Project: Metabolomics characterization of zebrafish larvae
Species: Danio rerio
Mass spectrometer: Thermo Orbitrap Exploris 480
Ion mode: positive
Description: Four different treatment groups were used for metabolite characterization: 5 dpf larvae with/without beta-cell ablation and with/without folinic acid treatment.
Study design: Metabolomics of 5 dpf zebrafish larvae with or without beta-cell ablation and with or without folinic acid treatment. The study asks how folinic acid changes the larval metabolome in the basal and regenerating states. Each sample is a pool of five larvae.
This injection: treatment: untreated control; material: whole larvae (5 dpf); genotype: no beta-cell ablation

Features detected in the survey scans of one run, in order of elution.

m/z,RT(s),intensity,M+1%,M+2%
578.904,564,1.9e5,-,-
158.922,564,1.9e5,-,-
422.885,564,1.8e5,-,-
206.926,564,1.1e5,-,-
262.969,564,1.1e5,-,-
564.887,564,1.1e5,-,-
260.934,564,9.8e4,-,-
216.015,564,9.1e4,-,-
326.866,564,9.0e4,-,-
520.862,564,8.6e4,-,-
602.865,564,8.2e4,-,-
324.908,565,5.8e5,-,-
258.936,565,5.6e5,-,-
480.927,565,5.5e5,12,23
368.934,565,4.8e5,-,-
78.956,565,4.5e5,-,-
562.930,565,2.6e5,-,-
548.913,565,1.4e5,-,-
282.897,565,1.2e5,-,-
272.915,565,1.2e5,-,-
504.888,565,1.1e5,-,-
244.920,565,1.1e5,-,-
310.892,565,9.0e4,-,-
660.907,565,7.9e4,-,-
278.881,565,7.8e4,-,-
406.911,566,2.3e5,-,-
630.917,566,8.2e4,-,-
586.890,566,7.9e4,-,-
450.937,567,3.4e5,-,-
532.940,567,2.7e5,-,-
488.914,567,1.9e5,-,-
104.987,567,9.6e4,-,-
546.956,567,6.2e5,16,15
99.055,567,2.2e5,-,-
140.082,567,2.0e5,-,-
87.092,567,1.9e5,-,-
540.927,567,1.7e5,-,-
614.943,567,1.5e5,-,-
644.933,567,1.5e5,-,-
125.090,567,1.4e5,-,-
652.921,567,1.4e5,-,-
246.996,567,1.3e5,-,-
72.068,567,1.1e5,-,-
816.926,567,9.7e4,-,-
726.937,567,8.9e4,-,-
556.901,567,8.4e4,-,-
694.988,568,4.5e5,18,13
180.904,568,3.1e5,-,-
710.962,568,2.7e5,-,-
178.059,568,2.4e5,-,-
256.941,568,2.3e5,-,-
294.918,568,2.1e5,-,-
570.917,568,2.1e5,-,-
228.946,568,1.8e5,-,-
262.982,568,1.7e5,-,-
622.929,568,1.1e5,-,-
516.966,569,7.6e5,13,13
164.930,569,7.3e5,-,-
188.954,569,7.3e5,-,-
390.937,569,7.2e5,7,8
761.017,569,6.2e5,11,-
598.969,569,5.2e5,12,-
554.943,569,5.0e5,11,-
149.018,569,5.0e5,-,-
664.999,569,4.8e5,26,-
240.967,569,4.6e5,-,-
278.944,569,3.9e5,-,-
628.959,569,3.9e5,16,11
472.940,569,3.8e5,15,-
636.946,569,3.7e5,-,-
313.025,569,3.6e5,-,-
87.977,569,3.4e5,-,-
142.948,569,3.4e5,-,-
250.949,569,3.3e5,-,-
212.972,569,3.0e5,-,-
524.953,569,3.0e5,-,-
231.022,569,2.9e5,-,-
332.952,569,2.9e5,-,-
246.933,569,2.9e5,-,-
843.020,569,2.8e5,16,-
680.972,569,2.7e5,26,-
360.947,569,2.5e5,-,-
776.991,569,2.5e5,-,-
606.956,569,2.4e5,-,-
718.949,569,2.3e5,-,-
442.949,569,2.2e5,-,-
200.041,569,2.1e5,-,-
247.004,569,2.0e5,-,-
266.923,569,1.9e5,-,-
568.976,569,1.9e5,-,-
344.984,569,1.8e5,-,-
322.970,569,1.8e5,-,-
328.936,569,1.8e5,-,-
262.907,569,1.8e5,-,-
762.976,569,1.8e5,-,-
376.921,569,1.8e5,-,-
146.926,569,1.7e5,-,-
91.972,569,1.6e5,-,-
516.988,569,1.6e5,-,-
106.951,569,1.6e5,-,-
866.982,569,1.6e5,-,-
696.948,569,1.6e5,-,-
103.951,569,1.6e5,-,-
792.965,569,1.5e5,-,-
844.979,569,1.5e5,-,-
329.008,569,1.4e5,-,-
858.994,569,1.4e5,-,-
420.947,569,1.4e5,-,-
575.977,569,1.4e5,-,-
502.951,569,1.3e5,-,-
650.981,569,1.3e5,-,-
688.960,569,1.2e5,-,-
234.179,569,1.2e5,-,-
800.952,569,1.2e5,-,-
458.924,569,1.1e5,-,-
348.926,569,1.1e5,-,-
338.944,569,1.1e5,-,-
732.983,569,1.1e5,-,-
146.019,569,1.0e5,-,-
294.000,569,1.0e5,-,-
344.910,569,1.0e5,-,-
556.995,569,1.0e5,-,-
704.933,569,1.0e5,-,-
477.031,569,1.0e5,-,-
210.957,569,1.0e5,-,-
808.941,569,9.9e4,-,-
527.968,569,9.6e4,-,-
852.966,569,9.4e4,-,-
734.924,569,9.4e4,-,-
666.956,569,9.3e4,-,-
786.938,569,9.1e4,-,-
609.971,569,9.1e4,-,-
328.998,569,8.9e4,-,-
190.952,569,8.7e4,-,-
426.987,569,8.6e4,-,-
874.968,569,8.6e4,-,-
608.991,569,8.2e4,-,-
430.929,569,8.1e4,-,-
582.995,569,7.3e5,14,-
620.972,569,4.8e5,-,-
702.975,569,2.8e5,-,-
486.977,569,2.4e5,-,-
404.973,569,1.8e5,-,-
583.964,569,9.9e4,-,-
77.969,569,9.0e4,-,-
560.982,569,8.3e4,-,-
747.001,570,2.6e5,-,-
534.975,570,1.7e5,-,-
567.990,571,1.2e5,-,-
251.983,571,8.2e4,-,-
784.979,571,1.7e5,-,-
829.005,571,1.7e5,-,-
519.981,571,1.5e5,-,-
526.988,571,1.5e5,36,-
770.963,571,1.2e5,-,-
414.955,571,1.2e5,-,-
496.959,571,1.2e5,37,-
175.090,573,1.2e5,-,-
395.028,573,9.6e4,-,-
281.109,574,7.7e4,-,-
199.105,576,3.7e5,7,-
215.079,577,6.8e5,-,-
78.956,577,3.0e5,-,-
255.098,577,1.3e5,-,-
180.978,577,1.1e5,-,-
151.109,580,3.2e5,-,-
162.899,580,8.3e4,-,-
196.878,583,8.4e4,-,-
94.930,585,1.6e5,-,-
176.875,585,1.3e5,-,-
150.112,586,1.1e5,-,-
114.066,588,6.2e5,-,-
266.160,590,1.3e5,12,-
111.055,590,9.3e4,-,-
265.112,598,2.6e5,12,5
85.076,607,7.5e5,-,-
101.071,607,2.4e5,-,-
174.128,609,1.0e5,-,-
170.146,618,2.0e5,-,-
103.087,620,3.1e5,-,-
118.086,621,4.2e5,-,-
179.128,621,4.1e5,18,-
72.081,627,3.0e5,-,-
220.647,627,1.4e5,20,-
118.086,634,4.0e5,-,-
87.092,634,3.2e5,-,-
128.118,634,1.2e5,-,-
147.113,635,7.5e5,-,-
114.066,635,7.0e5,-,-
81.045,635,4.3e5,-,-
101.071,635,2.7e5,4,-
119.082,635,1.1e5,-,-
75.055,635,8.4e4,-,-
89.107,637,6.4e5,-,-
369.250,637,5.1e5,20,-
130.086,637,4.8e5,8,-
104.107,637,2.4e5,-,-
508.003,637,2.4e5,12,-
204.134,637,2.3e5,-,-
399.145,637,2.0e5,17,-
227.655,637,1.3e5,32,-
279.686,637,9.1e4,-,-
153.120,637,8.6e4,-,-
133.097,638,5.3e5,7,-
272.018,638,5.1e5,10,37
154.124,638,4.7e5,-,-
137.103,638,4.7e5,-,-
161.128,638,2.0e5,-,-
84.081,638,1.9e5,-,-
90.095,638,1.8e5,-,-
102.091,639,2.3e5,-,-
108.105,639,1.5e5,-,-
76.088,639,1.0e5,-,-
154.130,639,7.8e4,-,-
116.071,639,1.9e5,-,-
186.058,640,1.0e5,-,-
190.013,640,8.5e4,-,-
72.081,641,7.6e5,-,-
114.066,641,5.3e5,-,-
81.045,642,5.8e5,-,-
175.144,642,8.7e4,-,-
100.112,644,1.8e5,-,-
325.161,645,8.1e4,-,-
81.045,646,6.7e5,-,-
176.116,646,9.6e4,-,-
127.098,646,9.1e4,-,-
487.214,646,8.2e4,22,-
90.091,647,1.1e5,-,-
197.101,647,1.1e5,-,-
252.144,647,8.7e4,-,-
182.173,648,3.0e5,-,-
184.124,648,1.9e5,-,-
138.105,648,8.3e4,-,-
89.107,649,6.7e5,-,-
199.200,649,2.0e5,-,-
132.102,649,1.2e5,-,-
189.173,649,8.1e4,-,-
114.066,649,4.8e5,-,-
130.098,649,3.7e5,5,-
198.190,649,2.8e5,-,-
82.053,651,1.6e5,-,-
80.037,651,9.3e4,-,-
89.107,652,7.1e5,-,-
94.111,652,1.1e5,-,-
74.096,656,2.5e5,-,-
114.066,657,5.4e5,-,-
97.040,657,1.0e5,-,-
88.076,658,2.8e5,5,-
89.107,659,6.1e5,-,-
100.112,661,2.0e5,-,-
279.093,661,1.5e5,-,-
74.096,663,2.7e5,-,-
155.154,670,1.2e5,-,-
146.980,671,1.1e5,-,-
136.062,672,2.9e5,-,-
268.104,672,1.6e5,-,-
252.109,672,1.3e5,-,-
114.066,675,5.5e5,-,-
198.087,675,1.6e5,-,-
169.170,676,1.4e5,-,-
104.992,679,1.7e5,-,-
81.045,681,6.4e5,-,-
82.053,681,1.5e5,-,-
255.098,687,8.2e4,-,-
114.066,692,4.7e5,-,-
89.107,695,4.8e5,-,-
152.118,700,1.8e5,10,-
100.112,701,2.2e5,-,-
114.066,703,4.5e5,-,-
144.982,704,1.9e5,-,-
81.045,706,6.2e5,-,-
264.217,712,1.0e5,-,-
246.206,713,6.3e5,15,-
114.066,724,4.3e5,-,-
170.129,727,1.0e5,-,-
77.091,727,6.8e5,-,-
194.118,730,2.7e5,-,-
146.165,730,1.8e5,9,-
178.123,730,1.1e5,-,-
77.091,732,6.1e5,-,-
81.045,732,4.3e5,-,-
176.139,734,2.4e5,8,-
104.992,744,2.5e5,-,-
114.066,745,4.2e5,-,-
140.002,746,6.5e5,-,-
156.042,749,1.2e5,-,-
114.066,750,4.5e5,-,-
186.995,752,1.8e5,-,-
284.972,752,1.6e5,-,-
300.946,752,9.1e4,-,-
199.001,753,1.0e5,-,-
158.012,758,4.7e5,-,-
199.039,758,2.0e5,-,-
163.133,758,1.5e5,-,-
180.979,758,9.1e4,-,-
200.023,761,3.0e5,-,-
140.002,763,6.9e5,-,-
160.045,763,1.7e5,-,-
195.977,763,1.2e5,-,-
144.032,763,1.0e5,-,-
199.999,763,8.5e4,-,-
143.035,763,8.3e4,-,-
202.969,763,1.2e5,-,-
124.024,766,3.3e5,4,-
185.059,766,1.2e5,-,-
184.063,767,1.0e5,-,-
206.027,767,8.0e4,-,-
166.052,768,3.5e5,-,-
182.066,769,1.2e5,-,-
186.043,769,9.1e4,-,-
268.999,770,2.2e5,-,-
225.072,772,1.4e5,-,-
201.072,772,1.0e5,-,-
184.045,773,6.3e5,11,-
152.057,773,2.4e5,6,-
252.109,773,1.5e5,12,-
179.035,773,1.1e5,-,-
142.035,775,7.3e5,3,-
124.024,775,3.3e5,-,-
202.056,775,1.9e5,-,-
167.048,775,5.0e5,-,-
195.123,775,1.3e5,-,-
114.091,775,1.2e5,-,-
112.051,775,9.7e4,-,-
170.081,776,2.6e5,-,-
151.097,777,9.0e4,-,-
203.086,777,2.9e5,20,-
123.055,779,1.5e5,-,-
114.066,780,4.5e5,-,-
85.076,780,1.1e5,-,-
98.071,781,4.4e5,-,-
